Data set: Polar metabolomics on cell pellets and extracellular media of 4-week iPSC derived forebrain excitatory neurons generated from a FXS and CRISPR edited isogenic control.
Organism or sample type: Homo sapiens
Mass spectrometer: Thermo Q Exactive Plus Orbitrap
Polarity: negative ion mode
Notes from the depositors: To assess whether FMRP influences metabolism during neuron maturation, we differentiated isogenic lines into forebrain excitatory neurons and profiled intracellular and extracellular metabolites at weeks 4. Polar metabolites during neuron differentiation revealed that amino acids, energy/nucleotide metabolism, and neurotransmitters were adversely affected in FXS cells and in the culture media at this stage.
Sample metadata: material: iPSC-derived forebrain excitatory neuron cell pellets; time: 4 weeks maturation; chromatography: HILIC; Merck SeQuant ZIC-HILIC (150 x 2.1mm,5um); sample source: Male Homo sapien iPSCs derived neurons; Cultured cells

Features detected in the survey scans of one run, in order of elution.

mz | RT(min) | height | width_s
187.073 | 3.79 | 7.8e4 | 17
203.057 | 3.79 | 7.7e4 | 69
172.070 | 3.79 | 7.6e4 | 10
252.100 | 3.79 | 7.5e4 | 4
158.054 | 3.79 | 6.7e4 | 17
197.082 | 3.79 | 6.6e4 | 19
218.068 | 3.79 | 6.4e4 | 19
212.057 | 3.79 | 6.4e4 | 19
149.035 | 3.79 | 6.3e4 | 45
190.062 | 3.79 | 6.1e4 | 23
118.004 | 3.79 | 5.8e4 | 29
214.109 | 3.79 | 5.8e4 | 9
170.046 | 3.79 | 5.6e4 | 12
198.954 | 3.82 | 7.0e4 | 101
136.990 | 3.84 | 3.0e5 | 20
143.035 | 3.87 | 5.6e4 | 20
215.103 | 3.89 | 8.3e4 | 56
222.077 | 3.94 | 1.0e5 | 32
84.044 | 3.94 | 5.6e4 | 88
155.036 | 3.99 | 8.5e4 | 13
218.114 | 3.99 | 5.5e4 | 6
73.028 | 4.01 | 2.8e5 | 38
101.060 | 4.08 | 4.0e5 | 70
194.905 | 4.08 | 1.1e5 | 113
104.016 | 4.08 | 9.2e4 | 19
84.027 | 4.08 | 6.4e4 | 26
227.108 | 4.11 | 9.4e4 | 26
94.971 | 4.11 | 8.5e4 | 19
76.987 | 4.11 | 5.8e4 | 7
169.051 | 4.11 | 5.7e4 | 7
92.974 | 4.13 | 2.1e5 | 20
173.957 | 4.13 | 5.8e4 | 61
217.119 | 4.18 | 6.6e4 | 36
112.970 | 4.25 | 1.7e5 | 14
103.998 | 4.25 | 8.9e4 | 149
330.087 | 4.25 | 7.9e4 | 13
218.113 | 4.25 | 7.5e4 | 9
139.975 | 4.25 | 6.1e4 | 160
168.049 | 4.25 | 6.0e4 | 85
132.011 | 4.28 | 1.3e5 | 28
135.970 | 4.28 | 1.2e5 | 173
125.023 | 4.28 | 5.7e4 | 87
95.951 | 4.28 | 5.5e4 | 13
262.067 | 4.30 | 1.3e5 | 38
155.001 | 4.30 | 7.4e4 | 16
155.045 | 4.33 | 6.3e4 | 77
259.120 | 4.35 | 1.0e5 | 41
112.953 | 4.35 | 5.5e4 | 12
240.085 | 4.35 | 2.9e5 | 41
115.029 | 4.37 | 5.5e4 | 17
221.006 | 4.40 | 1.6e5 | 19
146.054 | 4.40 | 1.3e5 | 10
169.051 | 4.40 | 1.0e5 | 7
147.030 | 4.40 | 9.6e4 | 9
211.073 | 4.40 | 9.3e4 | 13
107.037 | 4.40 | 8.8e4 | 12
218.114 | 4.40 | 8.5e4 | 9
142.040 | 4.40 | 8.2e4 | 17
137.071 | 4.40 | 7.9e4 | 30
459.197 | 4.40 | 6.7e4 | 28
182.046 | 4.40 | 6.1e4 | 17
187.073 | 4.40 | 5.8e4 | 13
201.089 | 4.40 | 5.8e4 | 43
172.051 | 4.40 | 5.6e4 | 9
108.019 | 4.42 | 2.9e5 | 30
76.003 | 4.42 | 1.8e5 | 6
94.003 | 4.42 | 1.7e5 | 13
104.024 | 4.42 | 1.1e5 | 6
117.020 | 4.42 | 1.0e5 | 6
137.046 | 4.42 | 8.2e4 | 14
147.055 | 4.42 | 8.0e4 | 43
251.079 | 4.42 | 7.3e4 | 22
106.048 | 4.42 | 6.2e4 | 12
117.045 | 4.42 | 6.0e4 | 17
143.035 | 4.42 | 6.0e4 | 17
158.054 | 4.42 | 5.6e4 | 9
146.081 | 4.45 | 2.3e5 | 42
243.081 | 4.45 | 1.7e5 | 30
220.107 | 4.45 | 1.3e5 | 32
218.114 | 4.45 | 9.2e4 | 6
309.113 | 4.45 | 5.7e4 | 23
400.055 | 4.47 | 9.1e4 | 27
84.950 | 4.49 | 2.4e5 | 13
115.014 | 4.49 | 7.6e4 | 6
244.084 | 4.52 | 6.8e4 | 14
302.066 | 4.52 | 6.5e4 | 6
254.080 | 4.52 | 5.8e4 | 23
197.083 | 4.52 | 5.8e4 | 7
118.004 | 4.52 | 5.7e4 | 23
392.069 | 4.54 | 1.7e5 | 36
438.218 | 4.54 | 9.5e4 | 25
130.050 | 4.57 | 3.2e5 | 39
148.062 | 4.57 | 7.5e4 | 10
206.163 | 4.57 | 5.5e4 | 36
166.017 | 4.59 | 1.1e5 | 24
405.165 | 4.59 | 1.0e5 | 10
314.101 | 4.59 | 2.9e5 | 14
322.077 | 4.59 | 2.4e5 | 32
281.099 | 4.59 | 2.1e5 | 43
210.088 | 4.61 | 4.1e5 | 24
164.063 | 4.61 | 1.6e5 | 9
117.045 | 4.61 | 6.3e4 | 9
136.039 | 4.61 | 5.9e4 | 7
164.063 | 4.66 | 2.4e5 | 17
321.081 | 4.66 | 6.3e4 | 32
306.058 | 4.66 | 5.8e4 | 18
225.089 | 4.69 | 1.7e5 | 6
164.055 | 4.69 | 1.2e5 | 19
268.956 | 4.69 | 1.1e5 | 20
205.073 | 4.69 | 1.1e5 | 16
144.029 | 4.69 | 9.9e4 | 39
241.084 | 4.69 | 8.3e4 | 10
164.085 | 4.69 | 8.1e4 | 6
115.029 | 4.69 | 7.2e4 | 10
143.034 | 4.69 | 7.0e4 | 13
340.204 | 4.69 | 5.8e4 | 25
230.068 | 4.69 | 5.8e4 | 7
218.068 | 4.69 | 5.6e4 | 7
279.039 | 4.69 | 5.5e4 | 14
93.008 | 4.71 | 3.0e5 | 34
114.018 | 4.71 | 2.1e5 | 34
116.024 | 4.71 | 1.9e5 | 19
214.073 | 4.71 | 1.8e5 | 23
184.062 | 4.71 | 1.8e5 | 23
200.094 | 4.71 | 1.5e5 | 21
164.046 | 4.71 | 1.5e5 | 19
156.056 | 4.71 | 1.4e5 | 21
147.030 | 4.71 | 1.1e5 | 16
155.035 | 4.71 | 1.1e5 | 11
219.087 | 4.71 | 1.1e5 | 52
164.082 | 4.71 | 1.0e5 | 37
107.037 | 4.71 | 1.0e5 | 11
159.030 | 4.71 | 1.0e5 | 21
200.057 | 4.71 | 1.0e5 | 36
169.051 | 4.71 | 9.5e4 | 16
176.046 | 4.71 | 9.4e4 | 39
203.057 | 4.71 | 9.0e4 | 14
249.049 | 4.71 | 8.4e4 | 19
255.100 | 4.71 | 8.3e4 | 20
199.073 | 4.71 | 8.3e4 | 37
96.044 | 4.71 | 8.0e4 | 7
176.057 | 4.71 | 7.8e4 | 6
185.046 | 4.71 | 7.7e4 | 16
92.032 | 4.71 | 7.4e4 | 39
177.041 | 4.71 | 7.2e4 | 21
94.040 | 4.71 | 6.7e4 | 9
172.070 | 4.71 | 6.5e4 | 11
170.046 | 4.71 | 6.1e4 | 7
217.073 | 4.71 | 5.9e4 | 14
216.088 | 4.73 | 3.3e5 | 23
243.062 | 4.73 | 1.5e5 | 16
408.142 | 4.73 | 1.4e5 | 13
228.089 | 4.73 | 1.2e5 | 13
235.072 | 4.73 | 1.2e5 | 10
191.093 | 4.73 | 1.2e5 | 16
142.040 | 4.73 | 1.1e5 | 21
239.105 | 4.73 | 1.1e5 | 9
230.105 | 4.73 | 9.9e4 | 10
215.093 | 4.73 | 8.9e4 | 9
223.074 | 4.73 | 8.8e4 | 6
156.066 | 4.73 | 8.0e4 | 102
251.106 | 4.73 | 7.9e4 | 25
229.084 | 4.73 | 7.5e4 | 6
226.073 | 4.73 | 7.5e4 | 11
336.899 | 4.73 | 6.7e4 | 23
126.019 | 4.73 | 6.3e4 | 14
136.014 | 4.73 | 6.2e4 | 9
227.093 | 4.73 | 6.0e4 | 22
197.082 | 4.73 | 5.7e4 | 6
204.064 | 4.76 | 3.6e5 | 20
164.003 | 4.76 | 1.5e5 | 9
208.934 | 4.76 | 1.4e5 | 16
375.160 | 4.76 | 1.1e5 | 13
132.867 | 4.76 | 7.7e4 | 21
129.018 | 4.76 | 7.5e4 | 89
185.027 | 4.76 | 6.7e4 | 21
174.055 | 4.76 | 5.8e4 | 11
279.164 | 4.76 | 5.7e4 | 21
416.015 | 4.76 | 5.6e4 | 16
227.080 | 4.76 | 6.4e4 | 18
154.946 | 4.78 | 2.7e5 | 23
170.996 | 4.78 | 2.7e5 | 75
135.011 | 4.78 | 1.6e5 | 29
191.075 | 4.78 | 1.1e5 | 21
150.022 | 4.78 | 1.0e5 | 24
367.107 | 4.78 | 8.4e4 | 13
118.050 | 4.78 | 7.0e4 | 14
258.921 | 4.78 | 6.5e4 | 82
173.957 | 4.78 | 5.9e4 | 24
248.054 | 4.78 | 5.8e4 | 7
134.864 | 4.78 | 5.5e4 | 9
538.194 | 4.79 | 1.7e5 | 11
136.051 | 4.80 | 4.4e5 | 27
169.097 | 4.80 | 3.4e5 | 26
180.066 | 4.80 | 3.0e5 | 13
165.068 | 4.80 | 2.5e5 | 16
267.066 | 4.80 | 1.6e5 | 20
238.128 | 4.80 | 1.2e5 | 29
72.008 | 4.80 | 9.7e4 | 23
118.065 | 4.80 | 9.6e4 | 11
